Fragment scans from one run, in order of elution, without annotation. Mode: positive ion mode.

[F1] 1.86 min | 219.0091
strong (>30%): 143.9836 159.0075
medium (5-30%): 97.0074 99.0010 134.9588 140.9964 143.9253 158.9533 186.0415 200.9987

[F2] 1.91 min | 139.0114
strong (>30%): 78.9961 97.0066
medium (5-30%): 78.9792 88.0050 88.9915 96.0093 108.9895 115.0109 118.0173 123.9778

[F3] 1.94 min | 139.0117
strong (>30%): 97.0070
medium (5-30%): 77.0396 78.9963 80.9953 88.9902 96.0030 108.9901 118.0133 122.9704 123.9757

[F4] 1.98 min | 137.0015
strong (>30%): 86.9932 95.0081 95.9969
medium (5-30%): 76.9988 77.9888 86.0043 87.0513 98.9842 104.0101 116.0056

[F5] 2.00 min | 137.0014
strong (>30%): 86.9929 95.0071 95.9981 104.0133
medium (5-30%): 77.9865 86.0019 87.9291 87.9949 116.0053

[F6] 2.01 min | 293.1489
strong (>30%): 92.0491 100.0771 120.0453 154.9433 156.0992 293.1533
medium (5-30%): 120.0806 172.9877 174.1140 174.9808

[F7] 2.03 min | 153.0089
strong (>30%): 78.9968 97.0067 123.0078 140.9785
medium (5-30%): 101.0129 108.9903 109.0090 110.0180 139.0017 141.0149

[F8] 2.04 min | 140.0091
strong (>30%): 97.0063
medium (5-30%): 78.9934 80.9920 88.9936 99.0008 109.0121 124.9608 125.9581 125.9730 126.9800

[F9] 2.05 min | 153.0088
strong (>30%): 78.9957 97.0068 110.0187 123.0080 140.9788 141.0153
medium (5-30%): 101.0142 108.9898 109.0119 141.9879

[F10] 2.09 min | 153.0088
strong (>30%): 78.9960 97.0072
medium (5-30%): 101.0118 104.9960 109.0134 110.0193 118.0147 138.9991 140.9798 141.0164

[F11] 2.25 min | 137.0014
strong (>30%): 77.9870 86.0034 86.9923 95.0083 95.9981 104.0129
medium (5-30%): 76.9981 97.0009 116.0043 125.0095

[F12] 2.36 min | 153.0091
strong (>30%): 97.0072
medium (5-30%): 78.9940 104.9936 108.9893 109.0135 110.0178 123.0073 140.9793 141.0144 141.9888

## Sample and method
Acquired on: Maxis II HD Bruker q-TOF
Preparation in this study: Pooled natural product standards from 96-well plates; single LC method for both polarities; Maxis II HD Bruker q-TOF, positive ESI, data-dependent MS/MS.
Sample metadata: run type: standard
Data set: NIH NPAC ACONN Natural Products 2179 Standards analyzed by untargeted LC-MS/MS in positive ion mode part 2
